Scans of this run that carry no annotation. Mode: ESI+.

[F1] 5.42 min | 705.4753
147.118 42
247.172 45
337.255 46
339.267 72
355.264 124
357.279 999
358.284 248
373.273 85
375.288 72

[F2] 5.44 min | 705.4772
247.170 52
337.252 64
339.264 82
355.263 148
356.267 53
357.279 999
358.283 254
373.272 133
375.290 52

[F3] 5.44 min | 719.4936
215.179 42
275.201 43
339.269 74
355.263 125
356.264 43
357.279 999
358.281 215
373.274 79
374.277 48
375.290 82
376.294 44

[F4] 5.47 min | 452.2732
83.091 104
119.084 167
137.134 101
161.094 101
216.072 173
280.256 129
311.257 999
312.258 243
320.979 117
357.282 280
358.280 164
434.268 675
449.821 104
452.278 350

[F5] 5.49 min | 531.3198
84.023 115
103.043 98
143.087 109
153.039 299
239.135 115
288.117 95
369.259 118
371.207 130
395.227 130
471.289 115
502.313 133
523.319 100
528.389 239
531.318 999

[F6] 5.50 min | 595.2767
118.093 80
128.067 90
218.165 90
273.195 108
311.220 90
355.190 90
386.703 99
439.241 82
441.295 86
515.324 114
537.271 82
593.289 99
593.394 92
595.278 999

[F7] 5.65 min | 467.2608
133.083 80
133.099 99
144.064 110
151.111 112
178.979 119
271.149 89
313.275 112
325.276 231
326.274 97
376.186 76
421.175 87
460.162 87
465.284 339
467.261 999

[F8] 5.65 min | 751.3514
101.062 139
125.088 129
197.138 173
220.998 129
227.144 139
277.057 132
395.216 152
451.245 142
573.295 129
631.303 291
691.332 366
692.329 156
748.446 163
751.357 999

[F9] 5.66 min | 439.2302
138.097 42
149.133 51
177.164 70
233.175 48
283.142 44
319.190 117
377.229 70
379.213 144
380.212 43
423.319 41
436.337 50
437.193 116
437.249 476
439.227 999

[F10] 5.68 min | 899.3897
145.102 90
157.100 111
249.170 117
295.245 86
337.216 96
371.159 90
384.344 94
397.239 188
457.255 108
780.346 88
839.366 184
895.384 145
897.409 354
899.394 999

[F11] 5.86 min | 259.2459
212.237 130
230.247 999
231.252 160
240.234 283
241.233 59
259.245 361

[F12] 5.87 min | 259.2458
85.100 43
212.239 134
230.248 999
231.250 213
240.230 436
241.235 78
259.246 430

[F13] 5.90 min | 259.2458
212.238 77
230.248 999
231.251 138
240.233 347
241.238 64
259.246 476

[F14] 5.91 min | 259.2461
212.236 99
230.248 999
231.249 135
240.233 389
259.246 333

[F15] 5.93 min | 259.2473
212.239 90
230.248 999
231.252 103
240.232 402
241.237 102
259.246 334

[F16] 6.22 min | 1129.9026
195.138 50
249.185 43
323.274 57
341.284 124
359.295 999
360.298 250
735.593 61
753.603 274
754.607 126

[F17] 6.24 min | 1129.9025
195.138 45
323.274 50
341.283 117
359.295 999
360.298 254
735.594 91
736.596 47
753.603 431
754.607 229
755.611 63

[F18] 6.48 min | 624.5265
323.256 999
324.259 180
622.030 154

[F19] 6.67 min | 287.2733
85.102 70
93.072 70
95.085 121
97.100 65
109.100 82
136.120 96
147.121 84
149.144 74
189.161 78
191.176 143
258.284 461
259.279 129
268.264 336
287.275 999

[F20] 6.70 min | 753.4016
321.240 56
453.296 122
513.321 141
573.342 119
631.370 68
633.360 136
693.382 119
694.377 85
749.416 79
750.420 93
750.499 75
751.425 274
751.516 418
753.404 999

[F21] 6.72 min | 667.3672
133.096 61
485.317 72
487.305 155
488.309 67
547.326 196
548.318 89
605.372 133
607.347 205
608.351 70
663.410 53
663.463 72
664.461 122
665.389 529
667.369 999

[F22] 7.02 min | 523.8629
85.103 245
89.059 999
133.087 907
142.025 245
177.114 339
188.102 226
221.137 583
409.230 215
417.238 516
512.872 307
515.347 500
515.847 466
521.417 337
523.866 282

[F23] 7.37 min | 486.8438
89.059 849
113.134 231
133.084 999
155.099 296
166.092 284
177.112 447
199.128 309
283.264 366
333.194 305
357.275 670
358.279 268
362.728 321
478.331 231
485.341 276

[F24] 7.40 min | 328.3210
83.087 60
89.059 28
95.083 28
98.982 32
121.107 27
151.113 32
225.220 28
283.149 27
310.306 138
311.263 36
311.290 132
326.273 69
326.301 39
328.323 999

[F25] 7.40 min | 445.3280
80.052 163
85.102 255
89.060 841
90.068 154
95.092 176
102.067 172
133.087 999
146.093 264
155.100 466
177.113 937
251.192 180
283.263 312
323.903 185
443.355 194

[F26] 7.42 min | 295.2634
85.025 105
86.030 123
87.042 80
95.085 142
97.058 111
105.035 68
105.068 157
109.098 136
113.059 268
123.081 117
133.100 99
220.130 86
279.236 86
295.265 999

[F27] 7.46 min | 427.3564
83.086 186
95.083 144
149.102 93
163.111 173
165.091 872
175.111 167
177.094 90
203.152 104
205.123 117
307.260 82
399.335 210
425.274 167
425.365 93
427.353 999

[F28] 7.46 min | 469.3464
95.083 77
146.060 148
159.092 572
160.094 98
188.069 999
189.073 88
205.096 838
421.350 66
423.335 87
452.312 65
466.298 146
467.306 170
467.367 76
467.811 83

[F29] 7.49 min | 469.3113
130.061 74
146.062 52
159.094 172
187.161 44
188.071 545
205.097 402
206.101 60
309.292 45
379.333 55
423.335 54
451.322 62
466.297 61
467.322 70
469.314 999

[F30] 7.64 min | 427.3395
120.081 102
151.074 6
166.087 101
167.082 7
191.104 6
309.286 6
412.320 6
425.359 6
427.340 999

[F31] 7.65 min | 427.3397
120.081 124
166.086 155
427.340 999

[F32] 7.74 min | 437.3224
86.105 27
98.984 416
121.064 42
124.966 26
147.116 37
154.056 38
159.093 45
160.075 110
203.033 34
261.313 35
311.205 29
421.235 29
435.326 59
437.325 999

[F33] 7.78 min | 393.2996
77.020 87
86.097 135
125.061 82
132.097 76
157.100 79
201.116 71
209.131 99
251.231 102
290.301 79
301.296 84
335.295 102
348.291 84
391.354 79
393.299 999

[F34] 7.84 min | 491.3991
87.043 70
99.111 78
102.067 80
155.086 68
217.121 73
240.863 85
297.226 75
297.280 999
298.281 314
299.173 70
315.304 70
429.335 68
489.323 107
489.356 134

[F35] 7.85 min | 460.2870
83.084 88
95.089 69
137.137 74
151.154 64
165.087 72
237.051 98
250.047 74
263.275 121
311.293 85
405.297 78
419.092 69
441.337 67
441.372 95
460.285 999

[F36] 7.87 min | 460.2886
89.044 95
180.023 93
189.131 85
190.042 80
213.223 98
232.079 85
250.060 93
250.971 80
297.282 155
311.300 155
407.330 108
427.340 78
457.276 140
460.289 999

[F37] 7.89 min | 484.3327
81.071 70
86.104 88
89.060 155
95.088 88
113.100 65
175.082 73
177.113 80
221.193 93
301.285 85
311.294 999
312.297 278
313.270 75
377.215 145
482.346 145

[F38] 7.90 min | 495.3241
80.053 55
85.100 41
89.059 328
90.062 49
133.087 215
155.101 47
177.111 161
199.121 41
221.137 119
309.196 60
311.294 999
312.296 260
480.443 42
495.322 753

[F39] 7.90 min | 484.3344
89.060 144
144.076 93
166.090 68
176.133 61
177.869 74
178.112 65
311.294 999
312.295 138
313.278 66
351.217 66
464.270 74
481.317 70
481.354 92
482.416 119

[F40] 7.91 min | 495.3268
89.061 61
98.986 40
102.074 41
133.085 301
146.093 41
155.104 54
177.112 221
212.137 41
221.135 50
267.273 50
311.296 772
312.299 308
493.350 42
495.326 999

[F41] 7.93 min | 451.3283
89.060 252
98.982 114
133.088 91
177.111 217
183.174 284
221.136 45
265.159 50
267.269 91
280.148 57
298.278 106
311.295 999
318.203 49
448.784 47
449.350 54

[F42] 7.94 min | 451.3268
89.059 238
95.087 155
97.099 60
98.106 58
98.984 143
133.087 112
155.101 60
174.111 83
177.110 163
183.179 116
311.295 999
312.306 68
353.326 66
449.373 60

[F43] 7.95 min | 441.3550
97.101 54
105.060 36
133.088 45
151.146 39
161.135 41
205.120 36
217.201 47
297.087 52
311.293 88
321.905 39
399.218 50
438.509 47
439.266 41
441.358 999

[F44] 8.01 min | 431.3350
98.984 94
120.080 174
166.083 74
311.294 999
312.292 55
429.281 104

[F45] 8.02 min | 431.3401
97.104 65
98.987 46
120.080 147
121.101 73
142.093 46
149.141 54
166.088 147
214.157 50
289.260 46
311.293 999
312.297 182
411.342 53
413.424 49
429.273 63

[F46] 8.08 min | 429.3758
85.032 49
120.085 46
149.090 59
163.074 102
165.092 999
166.096 88
166.874 47
167.093 64
192.108 49
205.124 87
283.263 62
311.298 313
330.257 47
429.378 115

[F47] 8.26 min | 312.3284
98.035 56
138.018 56
159.109 52
167.085 52
169.189 59
185.149 65
219.207 63
231.177 71
232.872 77
272.291 54
293.276 67
294.195 77
297.156 52
312.326 999

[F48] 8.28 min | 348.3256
93.973 48
152.104 85
189.932 53
215.125 57
220.881 41
241.043 37
305.240 51
348.322 999

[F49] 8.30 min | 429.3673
95.085 110
109.103 182
133.099 116
139.074 89
173.135 93
273.258 91
289.255 188
393.354 188
409.339 106
411.321 99
411.363 999
412.372 310
427.298 224
427.351 89

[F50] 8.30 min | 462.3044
109.054 72
126.024 158
159.118 79
201.166 82
205.166 97
237.048 120
250.055 72
278.096 82
311.292 233
312.299 82
425.342 77
459.349 92
460.456 72
462.300 999

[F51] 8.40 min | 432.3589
82.074 199
98.984 999
109.103 581
110.107 169
116.996 199
164.082 257
165.092 125
189.089 166
191.108 385
207.097 122
293.290 108
414.304 147
415.358 119
432.362 401

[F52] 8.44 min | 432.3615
98.984 999
116.993 167
123.075 70
151.077 87
152.086 162
164.083 421
175.076 78
189.091 82
191.107 820
192.111 124
325.313 77
414.347 102
415.367 102
432.356 639

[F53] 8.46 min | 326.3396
97.103 58
284.293 999
285.297 172
286.315 57
324.329 40

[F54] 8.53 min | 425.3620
95.087 80
109.108 58
124.120 57
132.103 65
149.130 124
157.141 65
170.102 47
175.101 50
177.093 44
217.201 71
295.237 44
408.298 52
423.379 72
425.358 999

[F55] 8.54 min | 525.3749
79.055 74
142.022 111
175.091 63
179.118 76
195.992 80
227.202 65
251.171 87
257.190 74
257.258 72
400.285 100
510.396 72
522.395 82
523.395 148
525.378 999

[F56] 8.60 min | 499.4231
87.042 102
95.084 66
126.145 62
159.070 86
160.077 999
161.081 152
177.099 150
282.290 66
319.333 64
451.361 72
477.394 70
482.421 70
497.383 178
499.428 330

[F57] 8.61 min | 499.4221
111.115 108
121.107 51
159.811 53
160.075 749
161.083 66
165.163 54
209.229 51
295.230 61
319.332 57
326.287 67
457.350 58
496.573 70
497.381 999
499.423 280

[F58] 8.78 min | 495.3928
98.984 999
267.172 143
435.361 220
436.360 61

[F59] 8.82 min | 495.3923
98.984 999
116.994 61
267.172 167
435.360 172
436.366 56
457.344 48

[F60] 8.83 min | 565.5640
252.267 153
264.269 948
265.271 376
270.278 137
282.276 999
283.282 182
299.304 161
310.311 655
311.315 365
327.334 119
328.335 119
546.536 126
550.518 153
565.559 733

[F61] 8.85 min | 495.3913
98.984 999
267.173 136
435.364 199
457.341 63

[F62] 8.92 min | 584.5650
253.272 127
264.270 438
265.271 370
266.287 136
282.280 202
284.291 257
545.512 148
548.540 410
549.547 214
563.524 912
564.536 357
566.549 999
567.557 540
584.563 380

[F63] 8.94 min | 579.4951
81.069 80
109.101 126
252.269 159
264.267 999
265.274 178
279.233 357
280.232 109
282.281 107
284.298 88
532.513 92
544.518 75
559.474 99
562.521 845
563.520 197

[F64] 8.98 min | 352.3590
97.098 52
135.120 74
156.138 62
171.119 66
177.160 74
227.194 66
235.167 59
238.210 59
265.063 71
278.160 76
313.316 62
335.277 59
350.341 109
352.357 999

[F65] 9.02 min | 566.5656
281.297 161
282.279 999
283.282 149
299.305 212
300.307 69
309.328 161
310.311 913
311.315 184
327.337 168
566.568 356

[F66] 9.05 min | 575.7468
101.098 495
117.091 999
157.118 504
175.136 855
186.130 423
204.155 729
233.174 666
265.179 738
279.230 477
291.210 432
295.223 729
573.379 504
573.416 549
573.495 414

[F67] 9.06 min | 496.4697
98.984 999
116.995 56
264.270 62
267.175 167
269.172 41
435.359 270
436.367 45
457.331 43
458.348 42
478.465 93
494.568 162
496.474 44

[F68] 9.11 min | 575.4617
87.042 213
99.078 145
117.090 693
175.134 380
186.121 463
215.149 147
233.174 348
244.171 157
277.219 147
293.208 198
295.227 294
560.482 176
573.369 245
575.463 999

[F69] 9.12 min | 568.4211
117.089 169
175.133 80
281.297 156
282.280 999
283.283 154
299.306 238
300.309 72
309.329 161
310.311 782
311.315 186
327.336 173
328.335 45
565.567 966
566.570 399

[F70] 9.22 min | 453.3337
85.026 75
98.984 287
187.038 501
187.149 86
188.043 229
201.173 83
219.212 68
265.250 113
283.263 86
331.274 55
349.299 68
435.359 88
435.402 75
453.329 999

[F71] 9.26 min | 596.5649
87.043 393
117.092 909
157.102 293
175.132 332
186.125 509
236.235 612
244.173 342
298.311 638
576.571 999
577.569 429
578.549 716
579.552 387
580.569 383
596.559 616

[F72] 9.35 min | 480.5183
87.043 74
98.984 793
116.995 94
137.131 54
227.193 54
263.237 72
267.174 107
268.174 101
327.341 65
376.337 57
435.353 76
436.362 91
437.370 131
480.514 999

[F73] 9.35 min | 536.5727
236.236 271
237.238 82
252.270 93
256.265 70
262.253 260
264.271 388
265.273 64
280.264 117
282.280 322
284.303 88
518.495 842
519.492 298
520.500 108
536.579 999

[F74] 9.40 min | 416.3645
150.067 105
151.075 564
152.079 69
177.090 58
191.106 120
192.109 25
205.122 25
416.365 999

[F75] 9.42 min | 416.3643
150.069 111
151.075 636
152.081 78
177.090 58
191.106 117
205.122 54
416.365 999

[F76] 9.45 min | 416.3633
123.081 34
150.068 97
151.075 583
152.081 81
177.092 65
191.106 144
192.109 27
205.122 75
416.364 999

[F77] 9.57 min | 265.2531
83.083 62
93.073 53
95.048 93
95.088 68
98.982 77
109.103 263
111.083 133
121.100 87
139.116 80
149.135 53
167.141 65
247.156 77
247.804 62
265.250 999

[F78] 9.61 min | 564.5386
262.253 702
263.258 163
264.268 363
265.254 239
280.261 163
282.280 224
284.296 135
310.311 197
526.499 161
544.506 999
545.515 389
546.514 117
561.324 133
564.537 205

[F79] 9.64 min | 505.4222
140.102 31
141.135 44
220.172 38
250.247 43
254.248 39
264.271 83
283.273 38
299.314 45
324.337 31
457.278 99
502.469 34
503.281 562
503.358 54
505.418 999

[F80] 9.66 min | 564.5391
262.252 999
263.259 175
264.266 242
280.261 161
282.283 246
284.291 424
310.310 236
544.510 931
545.508 220
546.524 626
547.527 303
561.324 351
562.331 170
564.538 819

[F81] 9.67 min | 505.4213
82.066 64
219.211 145
254.250 263
282.277 199
283.261 88
299.307 108
327.344 61
399.235 71
412.097 120
446.315 74
457.272 194
486.335 66
503.282 999
505.422 523

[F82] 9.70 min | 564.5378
262.253 375
263.258 130
266.282 289
280.262 113
282.281 350
284.294 368
302.304 148
310.313 235
544.508 224
546.524 999
547.529 449
561.327 407
562.327 228
564.537 904

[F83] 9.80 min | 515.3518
134.093 97
145.085 54
149.046 63
175.116 92
231.217 67
256.267 115
283.259 101
284.240 56
296.156 76
512.498 130
513.349 76
513.476 126
513.523 85
515.353 999

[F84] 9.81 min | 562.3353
124.084 106
254.281 137
264.274 121
266.294 180
279.229 455
280.231 245
282.281 320
284.299 265
310.310 389
546.522 481
559.381 999
559.487 189
560.384 353
562.328 189

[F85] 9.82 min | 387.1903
207.127 312
209.068 147
294.245 266
331.273 202
340.340 220
341.166 293
341.191 504
385.252 999
385.293 605

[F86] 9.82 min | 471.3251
155.011 52
160.069 50
256.985 38
354.155 42
409.248 50
430.404 40
451.317 54
453.056 70
454.328 50
468.384 44
468.465 80
469.206 38
469.340 44
471.328 999

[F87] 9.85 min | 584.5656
109.101 54
135.091 69
268.264 176
268.305 138
280.301 232
298.311 446
299.314 158
311.300 54
548.541 142
549.539 110
566.486 50
566.550 643
567.555 179
584.561 999

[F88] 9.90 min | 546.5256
97.100 46
217.086 47
240.233 47
252.272 59
264.268 999
266.276 43
282.278 218
475.467 44
519.369 52
528.516 120
530.789 49
534.516 58
544.557 47
546.528 508

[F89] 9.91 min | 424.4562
166.099 61
186.118 73
219.140 50
245.160 50
256.267 47
298.313 54
319.233 42
379.309 59
422.381 189
424.457 999

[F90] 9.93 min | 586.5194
195.178 78
268.300 105
280.301 243
298.309 533
305.249 93
324.283 85
548.539 244
549.547 78
565.484 117
566.549 599
567.566 275
583.482 144
584.559 999
586.516 402

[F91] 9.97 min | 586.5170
87.045 41
133.088 69
178.071 40
253.269 42
298.312 84
305.244 95
311.298 67
548.528 46
566.542 111
567.555 124
582.884 51
583.469 65
584.560 228
586.514 999

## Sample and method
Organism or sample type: Homo sapiens
Mass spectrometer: maXis impact HD
Sample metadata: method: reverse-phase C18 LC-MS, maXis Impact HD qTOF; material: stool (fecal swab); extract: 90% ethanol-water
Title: American Gut Phase 1 - Metabolomics
